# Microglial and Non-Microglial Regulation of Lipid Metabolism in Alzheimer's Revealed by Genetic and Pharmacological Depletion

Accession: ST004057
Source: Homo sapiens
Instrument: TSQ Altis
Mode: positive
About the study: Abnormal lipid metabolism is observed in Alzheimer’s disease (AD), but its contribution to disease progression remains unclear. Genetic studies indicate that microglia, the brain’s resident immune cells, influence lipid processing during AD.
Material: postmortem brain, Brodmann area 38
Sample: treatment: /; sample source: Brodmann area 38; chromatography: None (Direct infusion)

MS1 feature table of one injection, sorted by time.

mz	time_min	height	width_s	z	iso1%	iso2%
886.7	5.91	4.3e5	340	-	-	-
743.8	5.92	6.1e5	10	-	-	-
884.3	5.92	5.9e5	10	-	-	-
733.5	5.92	5.9e5	18	-	-	-
883.4	5.92	5.7e5	6	-	-	-
633.8	5.92	5.6e5	29	-	-	-
614.5	5.92	5.0e5	14	-	-	-
821.2	5.92	4.3e5	6	-	-	-
879.5	5.92	4.2e5	75	-	-	-
721.6	5.92	4.1e5	26	-	-	-
684.2	5.93	9.2e5	16	-	-	-
656.2	5.93	6.7e5	30	-	-	-
650.0	5.93	5.6e5	3	-	-	-
611.8	5.93	5.1e5	34	-	-	-
622.1	5.93	4.7e5	30	-	-	-
627.2	5.95	8.4e5	8	1	49	-
725.5	5.95	6.4e5	21	-	-	-
760.2	5.95	6.3e5	9	-	-	-
673.4	5.95	5.7e5	30	-	-	-
706.0	5.95	5.7e5	5	-	-	-
734.0	5.95	5.5e5	8	-	-	-
634.9	5.95	5.4e5	7	-	-	-
914.9	5.95	5.0e5	14	-	-	-
846.3	5.95	4.7e5	11	-	-	-
858.6	5.95	4.5e5	28	-	-	-
707.5	5.95	4.4e5	10	-	-	-
988.4	5.95	4.2e5	6	1	75	-
726.9	5.96	8.2e5	30	-	-	-
693.6	5.96	6.9e5	10	-	-	-
660.3	5.96	6.5e5	18	-	-	-
659.5	5.96	5.8e5	15	-	-	-
837.7	5.96	4.6e5	10	-	-	-
758.1	5.97	8.5e5	5	-	-	-
705.2	5.97	5.3e5	6	-	-	-
805.8	5.97	4.2e5	10	-	-	-
698.7	5.99	1.0e6	7	-	-	-
670.5	5.99	6.8e5	60	-	-	-
844.6	5.99	5.1e5	75	-	-	-
890.4	5.99	4.9e5	21	-	-	-
928.8	5.99	4.6e5	22	-	-	-
916.3	5.99	4.1e5	22	-	-	-
679.2	6.00	8.9e5	8	-	-	-
824.3	6.00	7.3e5	18	-	-	-
644.9	6.00	7.1e5	10	-	-	-
631.8	6.00	4.8e5	7	-	-	-
877.8	6.00	4.3e5	13	-	-	-
829.6	6.01	1.0e6	14	-	-	-
664.9	6.01	8.4e5	6	1	51	-
617.2	6.01	8.1e5	13	-	-	-
630.1	6.01	6.4e5	14	-	-	-
653.9	6.01	5.6e5	6	-	-	-
650.7	6.01	5.0e5	11	-	-	-
621.3	6.03	8.6e5	39	-	-	-
618.4	6.03	7.7e5	8	1	56	-
674.2	6.03	7.2e5	63	-	-	-
611.1	6.03	5.7e5	32	-	-	-
677.8	6.03	5.7e5	28	1	69	-
700.8	6.03	4.9e5	6	-	-	-
604.6	6.03	4.7e5	15	-	-	-
610.0	6.03	4.6e5	17	-	-	-
655.5	6.03	4.4e5	16	-	-	-
780.6	6.04	1.1e6	41	-	-	-
699.1	6.04	7.8e5	13	-	-	-
609.5	6.04	6.8e5	17	-	-	-
658.1	6.04	6.5e5	10	-	-	-
647.1	6.04	5.9e5	11	-	-	-
623.0	6.04	5.8e5	6	-	-	-
705.5	6.04	5.7e5	18	-	-	-
656.9	6.04	5.5e5	19	-	-	-
828.7	6.04	4.7e5	13	-	-	-
915.4	6.04	4.4e5	6	-	-	-
607.5	6.05	6.5e5	7	-	-	-
780.1	6.05	6.3e5	11	-	-	-
771.5	6.05	6.0e5	51	-	-	-
600.8	6.05	5.9e5	7	-	-	-
673.9	6.07	7.0e5	34	-	-	-
909.3	6.07	4.8e5	10	-	-	-
757.0	6.07	4.4e5	6	-	-	-
928.1	6.07	4.1e5	24	-	-	-
708.9	6.08	9.0e5	11	-	-	-
941.3	6.08	6.5e5	6	-	-	-
626.9	6.08	5.0e5	4	-	-	-
914.0	6.08	4.7e5	14	-	-	-
813.2	6.08	4.4e5	6	-	-	-
650.1	6.09	6.7e5	6	-	-	-
700.2	6.09	6.0e5	11	-	-	-
662.4	6.09	5.1e5	26	-	-	-
645.3	6.11	8.6e5	6	-	-	-
664.6	6.11	7.9e5	9	-	-	-
669.1	6.11	7.8e5	6	-	-	-
640.6	6.11	6.4e5	21	-	-	-
763.0	6.11	5.3e5	9	-	-	-
616.4	6.12	9.1e5	7	-	-	-
617.9	6.12	6.2e5	14	-	-	-
614.8	6.12	5.0e5	26	-	-	-
914.9	6.12	4.8e5	11	-	-	-
728.8	6.13	9.2e5	6	-	-	-
734.2	6.13	6.9e5	6	-	-	-
723.6	6.15	1.0e6	29	-	-	-
635.9	6.15	6.7e5	26	-	-	-
951.6	6.15	5.9e5	6	-	-	-
615.4	6.15	5.5e5	21	-	-	-
704.7	6.15	5.4e5	15	-	-	-
641.2	6.15	5.1e5	27	-	-	-
851.9	6.15	4.4e5	9	-	-	-
943.7	6.16	4.3e5	51	-	-	-
619.4	6.17	7.5e5	3	-	-	-
644.7	6.17	6.8e5	22	-	-	-
640.1	6.17	5.8e5	15	-	-	-
671.0	6.17	4.4e5	10	-	-	-
888.7	6.17	4.4e5	36	-	-	-
723.3	6.19	8.8e5	6	-	-	-
660.7	6.19	7.0e5	63	-	-	-
913.9	6.19	6.3e5	34	-	-	-
605.1	6.19	6.2e5	29	-	-	-
808.4	6.19	5.8e5	10	-	-	-
661.4	6.19	5.2e5	9	-	-	-
928.9	6.19	5.0e5	32	-	-	-
778.1	6.19	4.9e5	20	-	-	-
630.1	6.19	4.8e5	7	-	-	-
709.9	6.19	4.4e5	15	-	-	-
774.8	6.20	9.8e5	8	-	-	-
708.4	6.20	9.6e5	6	-	-	-
732.4	6.20	8.3e5	8	-	-	-
704.0	6.20	8.2e5	28	-	-	-
733.3	6.20	8.1e5	18	-	-	-
664.8	6.21	8.9e5	20	-	-	-
647.2	6.21	6.7e5	8	1	62	-
657.8	6.21	5.8e5	6	-	-	-
617.6	6.21	5.1e5	10	-	-	-
750.1	6.21	4.7e5	18	-	-	-
668.3	6.23	8.1e5	8	-	-	-
686.1	6.23	5.8e5	33	-	-	-
676.5	6.23	5.4e5	47	-	-	-
807.9	6.23	4.6e5	9	-	-	-
758.2	6.24	9.2e5	16	-	-	-
622.1	6.24	4.8e5	12	-	-	-
601.8	6.24	4.4e5	7	-	-	-
898.6	6.24	4.2e5	27	-	-	-
713.5	6.25	8.0e5	15	-	-	-
724.4	6.25	7.1e5	14	-	-	-
691.0	6.25	6.1e5	21	-	-	-
749.1	6.25	5.7e5	6	-	-	-
648.6	6.25	5.6e5	5	-	-	-
664.2	6.25	5.5e5	7	-	-	-
934.4	6.25	4.2e5	50	-	-	-
962.8	6.25	4.1e5	69	-	-	-
613.4	6.27	7.1e5	42	-	-	-
634.4	6.27	6.6e5	48	-	-	-
668.9	6.27	6.3e5	8	-	-	-
684.0	6.27	5.9e5	4	-	-	-
824.6	6.27	5.4e5	27	-	-	-
626.1	6.28	6.9e5	42	-	-	-
686.9	6.28	5.9e5	30	-	-	-
661.9	6.28	5.7e5	6	-	-	-
640.8	6.28	5.0e5	10	-	-	-
638.7	6.29	1.1e6	13	-	-	-
645.2	6.29	8.0e5	19	-	-	-
675.4	6.29	5.9e5	25	-	-	-
884.8	6.31	7.9e5	6	-	-	-
883.8	6.31	6.4e5	10	-	-	-
659.2	6.31	4.2e5	16	-	-	-
689.5	6.32	6.6e5	12	-	-	-
645.6	6.32	6.6e5	15	-	-	-
612.8	6.32	6.5e5	18	-	-	-
709.5	6.32	5.4e5	11	-	-	-
772.2	6.32	5.3e5	5	-	-	-
620.5	6.32	4.9e5	6	-	-	-
646.6	6.32	4.9e5	27	-	-	-
973.9	6.32	4.8e5	9	-	-	-
754.3	6.33	1.6e6	18	-	-	-
913.8	6.33	5.8e5	16	-	-	-
836.7	6.33	4.9e5	20	-	-	-
901.7	6.33	4.4e5	7	-	-	-
902.8	6.33	4.4e5	18	-	-	-
623.5	6.33	4.2e5	37	-	-	-
629.5	6.35	1.3e6	3	-	-	-
671.1	6.35	5.9e5	18	-	-	-
745.2	6.35	5.8e5	39	-	-	-
610.8	6.35	5.1e5	13	-	-	-
722.1	6.35	5.1e5	13	-	-	-
716.1	6.36	5.2e5	35	-	-	-
707.5	6.36	4.9e5	18	-	-	-
857.3	6.36	4.5e5	5	-	-	-
973.5	6.36	4.5e5	6	-	-	-
662.2	6.36	4.5e5	18	-	-	-
607.8	6.37	6.5e5	4	-	-	-
621.4	6.37	6.4e5	12	-	-	-
719.9	6.37	5.4e5	35	-	-	-
666.9	6.39	9.2e5	7	-	-	-
720.4	6.39	5.6e5	20	-	-	-
612.3	6.40	9.8e5	10	-	-	-
692.2	6.40	7.9e5	14	-	-	-
656.5	6.40	6.9e5	43	-	-	-
697.7	6.40	6.9e5	14	-	-	-
777.7	6.40	6.5e5	37	-	-	-
649.6	6.40	6.1e5	17	-	-	-
701.2	6.40	5.3e5	18	-	-	-
614.3	6.40	4.8e5	34	-	-	-
663.3	6.40	4.7e5	51	-	-	-
